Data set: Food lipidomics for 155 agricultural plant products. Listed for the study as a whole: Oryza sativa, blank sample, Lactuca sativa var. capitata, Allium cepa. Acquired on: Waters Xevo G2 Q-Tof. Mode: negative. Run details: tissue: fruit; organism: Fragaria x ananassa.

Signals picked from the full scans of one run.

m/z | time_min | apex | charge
162.842 | 11.52 | 1.8e2 | -
695.465 | 11.53 | 2.4e2 | 1
142.886 | 11.53 | 2.4e2 | -
182.840 | 11.53 | 2.3e2 | -
123.056 | 11.53 | 1.9e2 | -
136.894 | 11.53 | 8.7e1 | -
671.479 | 11.54 | 1.3e2 | -
162.889 | 11.54 | 1.3e2 | -
219.842 | 11.55 | 4.4e2 | -
157.931 | 11.55 | 1.4e2 | -
144.881 | 11.55 | 2.6e2 | -
187.945 | 11.55 | 1.3e2 | -
144.877 | 11.56 | 3.7e2 | -
138.019 | 11.56 | 1.6e2 | -
257.821 | 11.56 | 1.5e2 | -
127.052 | 11.56 | 2.1e2 | -
157.927 | 11.56 | 1.1e2 | -
300.209 | 11.56 | 8.9e1 | -
106.038 | 11.57 | 2.1e2 | -
324.714 | 11.57 | 1.8e2 | -
185.910 | 11.57 | 1.0e2 | -
187.937 | 11.58 | 3.2e2 | -
112.999 | 11.58 | 1.5e2 | -
300.202 | 11.58 | 1.0e2 | -
219.842 | 11.58 | 3.6e2 | -
133.013 | 11.59 | 4.2e2 | -
243.946 | 11.59 | 2.2e2 | -
485.287 | 11.59 | 9.9e1 | -
195.809 | 11.60 | 2.3e2 | -
322.713 | 11.61 | 3.5e2 | -
139.004 | 11.61 | 1.9e2 | -
137.009 | 11.62 | 1.3e2 | -
221.843 | 11.62 | 3.0e2 | -
162.895 | 11.62 | 1.4e2 | -
138.023 | 11.62 | 9.1e1 | -
136.052 | 11.62 | 8.5e1 | -
138.015 | 11.62 | 2.1e2 | -
142.881 | 11.63 | 3.8e2 | -
159.976 | 11.63 | 1.9e2 | -
197.805 | 11.64 | 2.5e2 | -
144.881 | 11.64 | 2.1e2 | -
282.919 | 11.64 | 1.4e2 | -
217.991 | 11.64 | 1.1e2 | -
695.476 | 11.64 | 3.5e2 | -
124.054 | 11.64 | 1.8e2 | -
114.999 | 11.65 | 1.5e2 | -
109.045 | 11.65 | 2.7e2 | -
148.052 | 11.65 | 2.6e2 | -
142.884 | 11.65 | 2.4e2 | -
300.198 | 11.65 | 2.2e2 | -
133.011 | 11.66 | 3.1e2 | -
146.878 | 11.66 | 2.6e2 | -
216.887 | 11.67 | 9.3e1 | -
158.890 | 11.67 | 1.2e2 | -
322.723 | 11.67 | 3.8e2 | -
344.187 | 11.67 | 1.9e2 | -
106.040 | 11.68 | 9.3e1 | -
146.966 | 11.68 | 3.3e2 | -
693.465 | 11.69 | 3.4e2 | -
119.952 | 11.69 | 9.9e1 | -
134.033 | 11.70 | 2.0e2 | -
299.199 | 11.70 | 4.5e2 | -
199.799 | 11.71 | 2.0e2 | -
115.919 | 11.71 | 1.7e2 | -
179.860 | 11.72 | 1.3e2 | -
144.882 | 11.72 | 2.8e2 | -
123.057 | 11.73 | 1.4e2 | -
144.922 | 11.74 | 1.5e2 | -
300.200 | 11.74 | 1.3e2 | -
671.463 | 11.74 | 2.1e2 | -
137.034 | 11.74 | 1.7e2 | -
320.712 | 11.75 | 3.3e2 | -
148.052 | 11.75 | 2.0e2 | -
695.484 | 11.75 | 1.9e2 | -
691.435 | 11.75 | 1.6e2 | -
206.922 | 11.75 | 1.1e2 | -
187.942 | 11.76 | 2.6e2 | -
669.461 | 11.76 | 1.0e2 | -
146.966 | 11.76 | 4.2e2 | -
288.754 | 11.76 | 1.2e2 | -
144.880 | 11.77 | 4.6e2 | -
115.004 | 11.77 | 3.2e2 | -
134.894 | 11.77 | 1.9e2 | -
320.716 | 11.78 | 3.4e2 | -
157.932 | 11.78 | 2.1e2 | -
324.708 | 11.78 | 1.4e2 | -
112.983 | 11.79 | 2.3e2 | -
148.051 | 11.79 | 1.7e2 | -
199.804 | 11.79 | 1.3e2 | -
299.196 | 11.79 | 4.6e2 | -
133.014 | 11.79 | 4.2e2 | -
320.722 | 11.79 | 4.1e2 | -
219.848 | 11.79 | 2.4e2 | -
695.464 | 11.80 | 2.6e2 | -
485.283 | 11.81 | 1.8e2 | -
144.920 | 11.81 | 8.7e1 | -
162.891 | 11.81 | 1.6e2 | -
133.010 | 11.82 | 4.4e2 | -
195.809 | 11.82 | 3.8e2 | -
123.055 | 11.82 | 1.7e2 | -
322.723 | 11.82 | 4.6e2 | -
286.753 | 11.82 | 1.6e2 | -
187.942 | 11.82 | 1.0e2 | -
159.976 | 11.82 | 9.6e1 | -
122.036 | 11.82 | 8.6e1 | -
159.891 | 11.83 | 1.4e2 | -
144.881 | 11.83 | 2.4e2 | -
133.013 | 11.84 | 2.9e2 | -
100.937 | 11.85 | 4.5e2 | -
669.473 | 11.85 | 2.6e2 | -
318.724 | 11.85 | 1.2e2 | -
299.204 | 11.86 | 3.4e2 | -
101.932 | 11.86 | 1.7e2 | -
134.894 | 11.86 | 1.7e2 | -
142.878 | 11.86 | 2.5e2 | -
195.806 | 11.86 | 2.0e2 | -
430.631 | 11.86 | 8.5e1 | -
219.847 | 11.87 | 4.1e2 | -
699.496 | 11.87 | 1.1e2 | -
134.891 | 11.88 | 2.5e2 | -
106.037 | 11.89 | 3.3e2 | -
137.036 | 11.90 | 3.3e2 | -
119.948 | 11.90 | 1.2e2 | -
144.882 | 11.90 | 5.0e2 | -
142.889 | 11.90 | 1.2e2 | -
297.872 | 11.90 | 9.0e1 | -
322.718 | 11.91 | 3.8e2 | -
156.893 | 11.91 | 9.1e1 | -
696.482 | 11.91 | 9.8e1 | -
671.455 | 11.92 | 2.3e2 | -
199.805 | 11.92 | 1.7e2 | -
106.040 | 11.93 | 1.1e2 | -
669.455 | 11.94 | 1.8e2 | -
293.172 | 11.94 | 9.2e1 | -
261.895 | 11.94 | 1.4e2 | -
120.058 | 11.94 | 1.3e2 | -
695.470 | 11.95 | 1.6e2 | -
187.942 | 11.95 | 2.5e2 | -
300.208 | 11.95 | 2.7e2 | -
318.717 | 11.96 | 1.9e2 | -
159.975 | 11.96 | 1.6e2 | -
109.042 | 11.97 | 5.1e2 | -
144.057 | 11.97 | 9.9e1 | -
137.007 | 11.98 | 1.3e2 | -
125.037 | 11.98 | 1.0e2 | -
144.875 | 11.99 | 3.0e2 | -
377.283 | 11.99 | 1.1e2 | -
107.026 | 11.99 | 4.3e2 | -
299.203 | 11.99 | 4.3e2 | -
169.875 | 12.00 | 1.1e2 | -
669.463 | 12.00 | 1.5e2 | -
322.713 | 12.00 | 3.5e2 | -
182.836 | 12.00 | 2.4e2 | -
115.920 | 12.00 | 9.1e1 | -
221.839 | 12.01 | 2.3e2 | -
157.930 | 12.01 | 1.3e2 | -
243.896 | 12.02 | 1.1e2 | -
115.001 | 12.03 | 3.2e2 | -
134.891 | 12.03 | 1.3e2 | -
320.713 | 12.03 | 3.7e2 | -
695.473 | 12.03 | 2.8e2 | -
324.709 | 12.04 | 2.2e2 | -
150.070 | 12.04 | 1.3e2 | -
189.864 | 12.05 | 1.3e2 | -
121.039 | 12.05 | 1.5e2 | -
219.844 | 12.06 | 2.9e2 | -
119.947 | 12.06 | 1.4e2 | -
324.717 | 12.07 | 2.9e2 | -
197.805 | 12.08 | 2.2e2 | -
197.811 | 12.08 | 2.8e2 | -
320.715 | 12.08 | 3.8e2 | -
195.810 | 12.08 | 3.0e2 | -
671.472 | 12.08 | 2.8e2 | -
697.488 | 12.08 | 1.1e2 | -
121.042 | 12.09 | 1.9e2 | -
182.838 | 12.09 | 1.7e2 | -
224.905 | 12.09 | 1.6e2 | -
146.877 | 12.10 | 1.3e2 | -
255.823 | 12.10 | 1.1e2 | -
695.461 | 12.10 | 4.8e2 | -
144.884 | 12.11 | 2.6e2 | -
324.716 | 12.12 | 1.3e2 | -
195.804 | 12.13 | 2.2e2 | -
123.055 | 12.13 | 1.4e2 | -
162.893 | 12.13 | 1.1e2 | -
669.461 | 12.13 | 1.9e2 | -
134.035 | 12.14 | 1.3e2 | -
182.836 | 12.14 | 1.4e2 | -
318.721 | 12.14 | 1.2e2 | -
697.490 | 12.14 | 1.0e2 | -
197.808 | 12.15 | 2.1e2 | -
160.893 | 12.15 | 1.7e2 | -
136.050 | 12.15 | 1.6e2 | -
430.638 | 12.15 | 1.2e2 | -
428.633 | 12.15 | 9.9e1 | -
120.059 | 12.15 | 1.4e2 | -
187.941 | 12.15 | 1.4e2 | -
255.828 | 12.16 | 1.8e2 | -
300.206 | 12.16 | 1.4e2 | -
191.861 | 12.16 | 1.3e2 | -
197.812 | 12.16 | 1.2e2 | -
137.038 | 12.17 | 1.5e2 | -
195.814 | 12.17 | 1.8e2 | -
324.713 | 12.18 | 2.1e2 | -
695.477 | 12.18 | 2.0e2 | -
133.013 | 12.18 | 4.0e2 | -
106.042 | 12.18 | 3.5e2 | -
318.717 | 12.18 | 1.4e2 | -
221.843 | 12.19 | 1.9e2 | -
199.803 | 12.19 | 1.6e2 | -
195.808 | 12.19 | 1.4e2 | -
693.447 | 12.19 | 1.7e2 | -
204.937 | 12.19 | 1.6e2 | -
322.717 | 12.20 | 4.3e2 | -
142.882 | 12.20 | 3.2e2 | -
115.001 | 12.20 | 1.9e2 | -
157.938 | 12.20 | 9.1e1 | -
698.495 | 12.20 | 8.6e1 | -
669.437 | 12.21 | 1.1e2 | -
144.884 | 12.22 | 2.8e2 | -
146.882 | 12.22 | 2.2e2 | -
159.977 | 12.22 | 1.3e2 | -
219.841 | 12.23 | 3.2e2 | -
492.113 | 12.23 | 1.6e2 | -
671.475 | 12.23 | 1.5e2 | -
197.806 | 12.24 | 4.6e2 | -
243.956 | 12.24 | 2.3e2 | -
428.640 | 12.24 | 1.1e2 | -
156.895 | 12.24 | 2.1e2 | -
121.031 | 12.24 | 1.8e2 | -
671.467 | 12.25 | 2.9e2 | -
255.825 | 12.25 | 1.2e2 | -
669.454 | 12.25 | 1.8e2 | -
127.051 | 12.26 | 1.6e2 | -
182.841 | 12.26 | 1.4e2 | -
322.713 | 12.26 | 3.6e2 | -
221.839 | 12.26 | 2.3e2 | -
123.058 | 12.26 | 1.4e2 | -
124.049 | 12.27 | 1.1e2 | -
119.946 | 12.27 | 1.5e2 | -
162.840 | 12.28 | 1.5e2 | -
106.041 | 12.29 | 1.2e2 | -
142.882 | 12.29 | 3.0e2 | -
101.931 | 12.29 | 1.2e2 | -
492.114 | 12.30 | 1.8e2 | -
169.877 | 12.31 | 3.4e2 | -
197.806 | 12.31 | 2.9e2 | -
219.846 | 12.32 | 3.8e2 | -
162.891 | 12.32 | 9.4e1 | -
320.717 | 12.32 | 5.0e2 | -
106.039 | 12.32 | 1.8e2 | -
134.037 | 12.32 | 1.4e2 | -
127.051 | 12.32 | 1.7e2 | -
136.049 | 12.32 | 1.2e2 | -
124.055 | 12.32 | 1.1e2 | -
134.894 | 12.33 | 2.2e2 | -
324.707 | 12.33 | 1.5e2 | -
758.465 | 12.33 | 1.2e2 | -
318.718 | 12.33 | 2.6e2 | -
137.010 | 12.33 | 1.8e2 | -
121.042 | 12.33 | 1.8e2 | -
299.863 | 12.33 | 1.6e2 | -
288.760 | 12.34 | 1.1e2 | -
148.056 | 12.34 | 9.5e1 | -
106.043 | 12.34 | 1.2e2 | -
199.804 | 12.34 | 1.1e2 | -
133.014 | 12.35 | 3.5e2 | -
326.713 | 12.35 | 1.4e2 | -
107.024 | 12.36 | 8.9e1 | -
320.713 | 12.36 | 4.2e2 | -
324.715 | 12.36 | 2.5e2 | -
138.030 | 12.36 | 1.3e2 | -
221.845 | 12.37 | 2.1e2 | -
669.452 | 12.37 | 1.3e2 | -
428.632 | 12.38 | 1.8e2 | -
187.939 | 12.38 | 1.7e2 | -
130.043 | 12.38 | 1.3e2 | -
179.861 | 12.38 | 1.0e2 | -
288.759 | 12.39 | 1.1e2 | -
148.054 | 12.39 | 3.6e2 | -
144.883 | 12.40 | 3.1e2 | -
127.050 | 12.40 | 1.3e2 | -
485.293 | 12.41 | 2.0e2 | -
197.811 | 12.41 | 3.0e2 | -
123.060 | 12.42 | 2.0e2 | -
134.040 | 12.42 | 9.8e1 | -
142.884 | 12.42 | 3.5e2 | -
195.809 | 12.42 | 2.1e2 | -
119.944 | 12.43 | 3.7e2 | -
318.720 | 12.43 | 1.5e2 | -
107.025 | 12.43 | 1.9e2 | -
315.195 | 12.44 | 2.0e2 | -
136.049 | 12.44 | 2.0e2 | -
162.893 | 12.44 | 1.8e2 | -
219.847 | 12.44 | 3.7e2 | -
695.457 | 12.44 | 2.6e2 | -
324.723 | 12.44 | 1.1e2 | -
159.890 | 12.45 | 1.7e2 | -
160.890 | 12.45 | 1.1e2 | -
261.895 | 12.45 | 1.5e2 | -
106.043 | 12.46 | 2.8e2 | -
322.716 | 12.46 | 2.8e2 | -
123.056 | 12.46 | 2.7e2 | -
187.944 | 12.46 | 2.1e2 | -
160.896 | 12.46 | 2.0e2 | -
286.756 | 12.46 | 9.6e1 | -
299.195 | 12.48 | 3.6e2 | -
201.957 | 12.49 | 1.1e2 | -
322.713 | 12.49 | 4.0e2 | -
221.840 | 12.51 | 2.9e2 | -
243.900 | 12.51 | 1.5e2 | -
195.817 | 12.52 | 2.8e2 | -
159.974 | 12.52 | 1.6e2 | -
197.807 | 12.52 | 3.3e2 | -
199.808 | 12.52 | 2.1e2 | -
121.040 | 12.52 | 1.4e2 | -
671.463 | 12.53 | 1.4e2 | -
146.966 | 12.53 | 4.2e2 | -
187.942 | 12.54 | 3.2e2 | -
430.625 | 12.54 | 2.1e2 | -
299.868 | 12.54 | 1.3e2 | -
182.836 | 12.55 | 2.1e2 | -
255.821 | 12.56 | 2.1e2 | -
695.477 | 12.58 | 1.5e2 | -
756.445 | 12.58 | 9.4e1 | -
133.015 | 12.59 | 4.0e2 | -
130.993 | 12.59 | 3.2e2 | -
243.954 | 12.59 | 2.6e2 | -
134.035 | 12.60 | 2.1e2 | -
245.946 | 12.60 | 1.4e2 | -
219.850 | 12.60 | 2.5e2 | -
669.459 | 12.60 | 2.3e2 | -
219.845 | 12.60 | 3.5e2 | -
195.810 | 12.61 | 1.0e2 | -
286.758 | 12.61 | 9.1e1 | -
671.469 | 12.61 | 2.1e2 | -
115.006 | 12.61 | 1.1e2 | -
127.044 | 12.61 | 9.7e1 | -
136.052 | 12.62 | 2.0e2 | -
110.040 | 12.62 | 1.5e2 | -
299.199 | 12.63 | 3.0e2 | -
139.012 | 12.63 | 1.5e2 | -
243.899 | 12.63 | 2.6e2 | -
107.025 | 12.63 | 1.8e2 | -
219.844 | 12.63 | 3.5e2 | -
187.943 | 12.65 | 1.6e2 | -
159.979 | 12.65 | 1.3e2 | -
133.039 | 12.66 | 8.7e1 | -
286.754 | 12.66 | 1.4e2 | -
197.806 | 12.67 | 1.6e2 | -
146.964 | 12.67 | 4.7e2 | -
695.471 | 12.67 | 2.5e2 | -
669.460 | 12.68 | 2.9e2 | -
122.036 | 12.68 | 1.5e2 | -
158.972 | 12.69 | 3.3e2 | -
187.943 | 12.69 | 2.5e2 | -
106.044 | 12.69 | 1.6e2 | -
696.463 | 12.69 | 1.1e2 | -
123.056 | 12.70 | 2.9e2 | -
231.930 | 12.70 | 2.2e2 | -
162.894 | 12.70 | 2.1e2 | -
263.889 | 12.70 | 1.6e2 | -
107.025 | 12.70 | 1.3e2 | -
257.819 | 12.70 | 4.4e2 | -
144.882 | 12.70 | 3.4e2 | -
261.891 | 12.70 | 2.4e2 | -
315.193 | 12.70 | 1.0e2 | -
243.898 | 12.71 | 2.5e2 | -
324.713 | 12.71 | 1.6e2 | -
162.837 | 12.71 | 1.4e2 | -
671.468 | 12.72 | 3.0e2 | -
106.042 | 12.72 | 1.8e2 | -
174.955 | 12.72 | 1.1e2 | -
146.966 | 12.73 | 4.9e2 | -
318.717 | 12.73 | 1.4e2 | -
219.847 | 12.73 | 3.4e2 | -
195.813 | 12.73 | 2.9e2 | -
693.456 | 12.73 | 1.7e2 | -
144.923 | 12.73 | 1.4e2 | -
221.844 | 12.74 | 3.8e2 | -
144.885 | 12.74 | 2.9e2 | -
125.034 | 12.74 | 1.2e2 | -
157.932 | 12.74 | 1.0e2 | -
299.202 | 12.75 | 5.0e2 | -
134.032 | 12.75 | 2.3e2 | -
695.471 | 12.76 | 3.8e2 | -
158.978 | 12.76 | 4.7e2 | -
694.448 | 12.76 | 8.9e1 | -
261.888 | 12.77 | 2.8e2 | -
146.964 | 12.78 | 3.0e2 | -
134.036 | 12.78 | 4.0e2 | -
158.974 | 12.78 | 2.5e2 | -
162.838 | 12.79 | 4.4e2 | -
195.912 | 12.79 | 1.7e2 | -
1261.724 | 12.79 | 1.5e2 | -
139.005 | 12.79 | 1.9e2 | -
257.818 | 12.79 | 1.3e2 | -
322.718 | 12.80 | 4.6e2 | -
691.427 | 12.80 | 1.9e2 | -
121.036 | 12.80 | 4.4e2 | -
